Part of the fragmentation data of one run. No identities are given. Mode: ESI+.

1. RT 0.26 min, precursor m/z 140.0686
- 74.097 [59]
- 75.100 [3]
- 80.948 [26]
- 82.945 [21]
- 95.060 [2]
- 96.078 [4]
- 114.089 [4]
- 140.069 [100]

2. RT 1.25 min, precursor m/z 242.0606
- 67.055 [13]
- 78.997 [7]
- 90.948 [8]
- 95.972 [5]
- 97.008 [8]
- 113.964 [76]
- 120.011 [5]
- 128.951 [23]
- 131.975 [9]
- 136.152 [6]
- 151.984 [6]
- 157.044 [9]
- 159.023 [14]
- 168.833 [5]
- 173.039 [100]
- 174.042 [7]
- 175.035 [44]
- 176.998 [17]
- 177.034 [7]
- 185.999 [7]
- 191.050 [58]
- 192.053 [9]
- 203.054 [7]
- 219.044 [9]

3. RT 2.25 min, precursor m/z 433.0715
- 91.889 [5]
- 131.047 [100]
- 132.050 [11]
- 211.004 [95]
- 212.008 [6]
- 228.030 [6]
- 229.014 [7]

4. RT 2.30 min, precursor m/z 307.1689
- 74.097 [100]
- 75.100 [3]
- 132.081 [3]
- 181.017 [11]
- 199.028 [9]
- 244.979 [3]
- 262.990 [18]
- 281.001 [10]

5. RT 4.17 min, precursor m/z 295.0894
- 62.982 [12]
- 69.070 [4]
- 90.977 [61]
- 91.889 [4]
- 144.016 [14]
- 158.964 [27]
- 226.952 [6]
- 269.110 [100]
- 270.113 [13]
- 295.089 [53]

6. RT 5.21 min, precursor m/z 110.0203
- 72.937 [4]
- 77.999 [26]
- 87.004 [100]
- 88.004 [17]
- 96.009 [6]
- 97.010 [5]

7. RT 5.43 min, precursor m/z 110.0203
- 72.937 [4]
- 77.999 [28]
- 86.007 [3]
- 87.004 [100]
- 88.004 [22]
- 96.009 [5]
- 97.010 [6]

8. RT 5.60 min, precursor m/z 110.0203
- 77.999 [29]
- 86.007 [3]
- 87.004 [100]
- 88.004 [23]
- 96.009 [6]
- 97.010 [6]

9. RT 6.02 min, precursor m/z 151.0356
- 68.983 [5]
- 77.999 [4]
- 78.999 [8]
- 82.014 [13]
- 84.048 [3]
- 86.993 [7]
- 87.004 [24]
- 88.004 [100]
- 89.002 [11]
- 93.070 [4]
- 97.010 [27]
- 100.014 [18]
- 100.024 [29]
- 101.025 [4]
- 105.003 [11]
- 110.009 [21]
- 110.072 [3]
- 113.964 [14]
- 115.964 [26]
- 117.960 [5]
- 118.035 [4]
- 124.087 [10]
- 128.020 [78]
- 129.020 [11]
- 130.017 [4]
- 133.975 [12]
- 138.981 [9]
- 146.030 [6]

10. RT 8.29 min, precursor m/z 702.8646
- 90.977 [47]
- 158.964 [55]
- 226.952 [100]
- 227.955 [3]
- 294.939 [4]
- 362.927 [11]

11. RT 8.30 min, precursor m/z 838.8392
- 90.977 [44]
- 158.964 [51]
- 226.952 [100]
- 294.939 [4]
- 362.926 [14]
- 430.916 [6]

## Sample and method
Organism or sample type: Homo sapiens
Acquired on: Q Exactive
Study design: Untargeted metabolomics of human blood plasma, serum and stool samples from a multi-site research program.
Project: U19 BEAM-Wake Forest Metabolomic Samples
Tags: Serum, Plasma, Fecal
Repository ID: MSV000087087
